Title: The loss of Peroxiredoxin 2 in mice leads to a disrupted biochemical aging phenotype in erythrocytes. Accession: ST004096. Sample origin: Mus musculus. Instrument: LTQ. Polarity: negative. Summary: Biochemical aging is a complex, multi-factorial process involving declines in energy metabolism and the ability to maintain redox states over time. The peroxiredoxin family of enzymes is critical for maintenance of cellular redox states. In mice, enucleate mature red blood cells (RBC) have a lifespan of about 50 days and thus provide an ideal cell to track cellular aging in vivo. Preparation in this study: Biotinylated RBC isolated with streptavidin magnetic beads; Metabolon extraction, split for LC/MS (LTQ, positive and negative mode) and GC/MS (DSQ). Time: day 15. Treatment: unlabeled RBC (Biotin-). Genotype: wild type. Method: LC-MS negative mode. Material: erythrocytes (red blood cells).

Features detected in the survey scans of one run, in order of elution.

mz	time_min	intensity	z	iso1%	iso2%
468.7	4.21	1.9e3	-	-	-
363.8	4.21	1.8e3	-	-	-
655.1	4.21	1.7e3	-	-	-
262.7	4.21	1.5e3	-	-	-
472.5	4.21	1.4e3	-	-	-
427.8	4.21	1.3e3	-	-	-
328.2	4.21	2.2e3	-	-	-
400.1	4.21	1.9e3	-	-	-
462.0	4.21	1.6e3	-	-	-
656.0	4.21	1.3e3	-	-	-
580.1	4.21	1.3e3	-	-	-
546.2	4.22	1.5e3	-	-	-
486.4	4.22	1.4e3	-	-	-
197.1	4.23	5.4e3	-	-	-
414.6	4.23	1.5e3	-	-	-
467.9	4.23	1.5e3	-	-	-
351.3	4.23	1.5e3	-	-	-
488.3	4.23	1.5e3	-	-	-
493.8	4.23	1.4e3	-	-	-
370.6	4.24	2.6e3	-	-	-
363.3	4.24	1.7e3	-	-	-
393.8	4.24	1.7e3	-	-	-
402.3	4.24	1.5e3	-	-	-
554.3	4.24	1.4e3	-	-	-
342.8	4.24	2.1e3	-	-	-
356.1	4.24	2.0e3	-	-	-
634.1	4.24	1.5e3	-	-	-
574.5	4.24	1.3e3	-	-	-
418.4	4.25	4.4e3	-	-	-
543.9	4.25	1.3e3	-	-	-
253.2	4.26	1.5e4	-	-	-
333.7	4.26	3.2e3	-	-	-
264.4	4.26	2.6e3	-	-	-
365.3	4.26	1.7e3	-	-	-
437.6	4.26	1.7e3	-	-	-
325.1	4.26	1.5e3	-	-	-
426.6	4.26	1.4e3	-	-	-
501.4	4.26	1.4e3	-	-	-
478.6	4.26	1.4e3	-	-	-
326.1	4.26	1.3e3	-	-	-
264.9	4.27	4.2e3	-	-	-
308.6	4.27	2.2e3	-	-	-
412.5	4.27	1.8e3	-	-	-
423.3	4.27	1.5e3	-	-	-
409.7	4.27	1.4e3	-	-	-
466.8	4.27	1.3e3	-	-	-
366.4	4.27	1.3e3	-	-	-
266.4	4.27	1.8e3	-	-	-
474.7	4.27	1.6e3	-	-	-
463.9	4.27	1.4e3	-	-	-
460.6	4.27	1.4e3	-	-	-
371.3	4.27	1.3e3	-	-	-
321.3	4.28	1.9e3	-	-	-
392.6	4.28	1.8e3	-	-	-
408.6	4.28	1.6e3	-	-	-
427.1	4.28	1.4e3	-	-	-
367.4	4.29	2.2e3	-	-	-
395.6	4.29	2.1e3	-	-	-
670.2	4.29	1.4e3	-	-	-
454.6	4.29	1.4e3	-	-	-
469.7	4.29	1.4e3	-	-	-
328.6	4.30	4.2e3	-	-	-
417.5	4.30	3.1e3	-	-	-
329.6	4.30	2.4e3	-	-	-
345.1	4.30	2.3e3	-	-	-
237.2	4.30	2.3e3	-	-	-
555.8	4.30	1.8e3	-	-	-
458.6	4.30	1.5e3	-	-	-
445.6	4.30	1.4e3	-	-	-
358.5	4.30	1.4e3	-	-	-
343.2	4.31	2.4e3	-	-	-
403.3	4.31	1.8e3	-	-	-
347.1	4.31	1.6e3	-	-	-
662.8	4.31	1.5e3	-	-	-
419.3	4.31	1.4e3	-	-	-
416.2	4.31	4.7e3	-	-	-
439.8	4.31	2.1e3	-	-	-
611.1	4.31	1.8e3	-	-	-
362.4	4.31	1.7e3	-	-	-
374.2	4.31	1.5e3	-	-	-
294.2	4.31	1.5e3	-	-	-
401.9	4.31	1.5e3	-	-	-
496.5	4.31	1.4e3	1	48	-
195.1	4.32	6.5e3	-	-	-
493.2	4.32	1.5e3	-	-	-
611.9	4.32	1.5e3	-	-	-
480.4	4.32	1.4e3	-	-	-
421.6	4.32	1.4e3	-	-	-
286.7	4.33	3.3e3	-	-	-
300.2	4.33	2.5e3	-	-	-
373.4	4.33	2.5e3	-	-	-
476.6	4.33	2.0e3	-	-	-
410.9	4.33	1.4e3	-	-	-
353.5	4.33	1.4e3	-	-	-
446.5	4.34	2.1e3	-	-	-
517.8	4.34	1.9e3	-	-	-
441.9	4.34	1.7e3	-	-	-
386.1	4.34	1.7e3	-	-	-
434.8	4.34	1.6e3	-	-	-
394.8	4.34	1.6e3	-	-	-
